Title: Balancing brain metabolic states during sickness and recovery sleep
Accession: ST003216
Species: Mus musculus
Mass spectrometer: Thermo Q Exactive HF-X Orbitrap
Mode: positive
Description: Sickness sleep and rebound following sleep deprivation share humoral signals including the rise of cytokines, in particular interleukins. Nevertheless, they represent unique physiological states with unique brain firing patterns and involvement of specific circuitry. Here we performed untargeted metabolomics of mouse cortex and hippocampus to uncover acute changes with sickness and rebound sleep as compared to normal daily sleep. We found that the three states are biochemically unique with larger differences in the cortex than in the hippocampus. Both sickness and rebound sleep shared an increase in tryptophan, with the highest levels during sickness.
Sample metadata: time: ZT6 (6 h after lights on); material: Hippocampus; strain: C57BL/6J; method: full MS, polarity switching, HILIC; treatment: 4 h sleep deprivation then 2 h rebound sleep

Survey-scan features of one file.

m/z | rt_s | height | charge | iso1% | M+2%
494.323 | 108 | 2.5e6 | 1 | 32 | 39
185.128 | 108 | 1.7e6 | - | - | -
130.123 | 108 | 1.0e6 | - | - | -
141.091 | 108 | 7.4e5 | - | - | -
278.160 | 108 | 6.9e5 | - | - | -
144.081 | 108 | 6.7e5 | - | - | -
482.360 | 108 | 6.5e5 | - | - | -
230.248 | 108 | 6.2e5 | - | - | -
180.159 | 108 | 4.8e5 | - | - | -
211.096 | 108 | 4.6e5 | - | - | -
383.315 | 108 | 4.6e5 | - | - | -
344.279 | 109 | 5.3e6 | - | - | -
239.148 | 109 | 4.8e6 | - | - | -
166.097 | 109 | 2.6e6 | - | - | -
343.295 | 109 | 2.6e6 | - | - | -
170.117 | 109 | 2.4e6 | - | - | -
98.096 | 109 | 2.3e6 | - | - | -
116.107 | 109 | 2.3e6 | - | - | -
238.120 | 109 | 2.2e6 | - | - | -
176.128 | 109 | 2.1e6 | - | - | -
176.037 | 109 | 2.1e6 | - | - | -
187.096 | 109 | 2.0e6 | - | - | -
172.097 | 109 | 1.9e6 | - | - | -
193.157 | 109 | 1.8e6 | - | - | -
240.232 | 109 | 1.8e6 | - | - | -
98.071 | 109 | 1.7e6 | - | - | -
188.128 | 109 | 1.6e6 | - | - | -
186.112 | 109 | 1.3e6 | - | - | -
173.128 | 109 | 1.3e6 | - | - | -
141.066 | 109 | 1.2e6 | - | - | -
165.113 | 109 | 1.2e6 | - | - | -
147.065 | 109 | 1.2e6 | - | - | -
112.087 | 109 | 1.1e6 | - | - | -
151.096 | 109 | 1.0e6 | - | - | -
171.101 | 109 | 9.6e5 | - | - | -
142.123 | 109 | 9.3e5 | - | - | -
140.082 | 109 | 8.8e5 | - | - | -
126.055 | 109 | 8.8e5 | - | - | -
137.082 | 109 | 8.7e5 | - | - | -
109.065 | 109 | 7.6e5 | - | - | -
518.321 | 109 | 7.3e5 | - | - | -
188.092 | 109 | 7.3e5 | - | - | -
174.112 | 109 | 7.2e5 | - | - | -
122.071 | 109 | 6.8e5 | - | - | -
204.123 | 109 | 6.0e5 | - | - | -
235.169 | 109 | 5.4e5 | - | - | -
110.071 | 109 | 5.3e5 | - | - | -
83.049 | 109 | 5.0e5 | - | - | -
193.159 | 109 | 4.3e5 | - | - | -
185.117 | 109 | 4.3e5 | - | - | -
139.075 | 109 | 3.6e5 | - | - | -
132.102 | 110 | 6.0e6 | - | - | -
248.222 | 110 | 1.8e6 | - | - | -
195.088 | 110 | 1.8e6 | - | - | -
100.076 | 110 | 1.4e6 | - | - | -
116.070 | 110 | 6.9e5 | - | - | -
155.070 | 110 | 5.9e5 | - | - | -
213.123 | 110 | 5.2e5 | - | - | -
204.053 | 111 | 1.9e6 | - | - | -
199.169 | 111 | 7.3e5 | - | - | -
224.128 | 112 | 2.9e6 | - | - | -
176.971 | 112 | 2.6e6 | - | - | -
194.117 | 112 | 2.3e6 | - | - | -
239.106 | 112 | 1.6e6 | - | - | -
212.101 | 112 | 1.3e6 | - | - | -
369.351 | 112 | 9.8e5 | - | - | -
212.119 | 112 | 9.7e5 | - | - | -
244.118 | 112 | 6.1e5 | - | - | -
213.092 | 112 | 4.8e5 | - | - | -
464.143 | 112 | 3.3e5 | - | - | -
193.095 | 112 | 3.1e5 | - | - | -
130.050 | 113 | 2.1e6 | - | - | -
101.071 | 113 | 1.4e6 | - | - | -
125.036 | 113 | 1.3e6 | - | - | -
213.095 | 113 | 8.9e5 | - | - | -
462.378 | 113 | 6.1e5 | - | - | -
147.080 | 113 | 5.0e5 | - | - | -
168.069 | 113 | 4.9e5 | - | - | -
177.087 | 113 | 4.1e5 | - | - | -
90.091 | 113 | 4.1e5 | - | - | -
537.165 | 113 | 3.8e5 | - | - | -
423.182 | 115 | 1.0e6 | - | - | -
429.088 | 115 | 4.0e5 | - | - | -
198.953 | 115 | 3.9e5 | - | - | -
446.119 | 115 | 3.3e5 | - | - | -
285.259 | 115 | 2.9e5 | - | - | -
210.133 | 116 | 4.0e6 | - | - | -
182.029 | 116 | 1.4e6 | - | - | -
105.074 | 116 | 1.4e6 | - | - | -
387.357 | 116 | 7.7e5 | - | - | -
353.266 | 116 | 5.1e5 | - | - | -
314.146 | 116 | 5.0e5 | - | - | -
378.348 | 116 | 3.5e5 | - | - | -
161.096 | 116 | 3.0e5 | - | - | -
315.158 | 117 | 9.7e5 | - | - | -
554.381 | 117 | 3.4e5 | - | - | -
285.278 | 117 | 3.0e5 | - | - | -
212.070 | 118 | 1.1e6 | - | - | -
215.094 | 118 | 5.3e5 | - | - | -
148.097 | 118 | 4.9e5 | - | - | -
171.138 | 118 | 4.4e5 | - | - | -
185.173 | 118 | 4.3e5 | - | - | -
225.131 | 118 | 3.7e5 | - | - | -
105.070 | 118 | 3.5e5 | - | - | -
104.062 | 118 | 3.5e5 | - | - | -
234.077 | 119 | 3.6e6 | 1 | 9 | 6
122.081 | 119 | 1.9e6 | - | - | -
107.070 | 119 | 7.6e5 | - | - | -
250.051 | 120 | 9.7e5 | - | - | -
397.271 | 121 | 4.4e5 | - | - | -
212.121 | 122 | 6.8e5 | - | - | -
382.300 | 122 | 6.8e5 | - | - | -
280.162 | 122 | 4.4e5 | - | - | -
184.169 | 123 | 3.2e6 | - | - | -
130.159 | 123 | 8.0e5 | - | - | -
445.164 | 123 | 3.7e5 | - | - | -
124.097 | 125 | 2.1e6 | - | - | -
284.253 | 125 | 8.0e5 | - | - | -
202.180 | 127 | 2.7e6 | - | - | -
284.335 | 128 | 7.2e5 | - | - | -
123.066 | 130 | 5.8e5 | - | - | -
123.044 | 132 | 8.1e5 | - | - | -
233.915 | 132 | 5.5e5 | - | - | -
235.913 | 132 | 4.0e5 | - | - | -
130.966 | 132 | 3.0e5 | - | - | -
123.067 | 134 | 7.4e5 | - | - | -
162.058 | 135 | 4.7e5 | - | - | -
124.052 | 137 | 6.5e5 | - | - | -
181.029 | 140 | 3.7e5 | - | - | -
203.183 | 143 | 4.0e6 | - | - | -
144.982 | 145 | 3.7e6 | - | - | -
222.052 | 145 | 3.4e6 | 1 | 7 | -
104.107 | 146 | 5.1e5 | - | - | -
210.149 | 146 | 4.0e5 | - | - | -
134.045 | 150 | 3.9e5 | - | - | -
83.060 | 151 | 1.7e6 | - | - | -
123.052 | 151 | 7.1e5 | - | - | -
517.429 | 153 | 8.2e5 | - | - | -
241.154 | 153 | 4.9e5 | - | - | -
663.453 | 153 | 4.2e5 | 1 | 53 | -
98.071 | 154 | 4.5e6 | - | - | -
99.055 | 154 | 3.6e6 | - | - | -
135.101 | 154 | 3.4e6 | - | - | -
81.045 | 154 | 1.5e6 | - | - | -
195.123 | 154 | 7.8e5 | - | - | -
90.055 | 154 | 2.9e5 | - | - | -
276.195 | 155 | 5.0e5 | - | - | -
516.425 | 157 | 2.4e6 | - | - | -
489.397 | 157 | 4.4e5 | - | - | -
544.456 | 158 | 1.5e6 | - | - | -
112.087 | 159 | 5.7e6 | - | - | -
98.071 | 159 | 5.2e6 | - | - | -
204.187 | 162 | 4.9e5 | - | - | -
151.098 | 164 | 4.2e6 | - | - | -
132.102 | 164 | 2.9e6 | 1 | 8 | -
123.066 | 164 | 1.4e6 | - | - | -
110.071 | 165 | 5.7e6 | - | - | -
207.124 | 165 | 1.2e6 | - | - | -
134.071 | 165 | 7.9e5 | - | - | -
154.990 | 165 | 7.7e5 | - | - | -
160.087 | 165 | 4.0e5 | - | - | -
168.123 | 165 | 3.9e5 | - | - | -
191.093 | 165 | 3.8e5 | - | - | -
139.087 | 165 | 3.7e5 | - | - | -
303.073 | 165 | 3.1e5 | - | - | -
74.060 | 166 | 5.3e6 | - | - | -
526.292 | 166 | 1.6e6 | 1 | 34 | -
464.313 | 166 | 4.1e5 | - | - | -
134.081 | 166 | 3.8e5 | - | - | -
101.071 | 167 | 5.1e6 | - | - | -
127.086 | 167 | 1.2e6 | - | - | -
202.203 | 167 | 9.3e5 | - | - | -
179.093 | 167 | 9.1e5 | - | - | -
152.082 | 167 | 8.8e5 | - | - | -
165.077 | 167 | 6.6e5 | - | - | -
229.119 | 167 | 6.0e5 | - | - | -
189.113 | 167 | 5.9e5 | - | - | -
153.077 | 167 | 5.3e5 | - | - | -
231.135 | 167 | 5.2e5 | - | - | -
144.077 | 167 | 5.1e5 | - | - | -
206.103 | 167 | 5.1e5 | - | - | -
96.056 | 167 | 4.8e5 | - | - | -
208.119 | 167 | 4.7e5 | - | - | -
203.104 | 167 | 4.6e5 | - | - | -
216.124 | 167 | 4.2e5 | - | - | -
100.050 | 167 | 4.1e5 | - | - | -
183.124 | 167 | 3.9e5 | - | - | -
218.140 | 167 | 3.8e5 | - | - | -
162.102 | 167 | 3.8e5 | - | - | -
243.135 | 167 | 3.7e5 | - | - | -
120.056 | 167 | 3.6e5 | - | - | -
125.107 | 167 | 3.3e5 | - | - | -
102.066 | 167 | 3.2e5 | - | - | -
572.488 | 167 | 3.2e5 | - | - | -
116.082 | 167 | 3.0e5 | - | - | -
214.109 | 167 | 3.0e5 | - | - | -
241.119 | 167 | 2.9e5 | - | - | -
126.102 | 168 | 5.4e6 | - | - | -
97.076 | 168 | 5.3e6 | - | - | -
151.098 | 168 | 5.2e6 | - | - | -
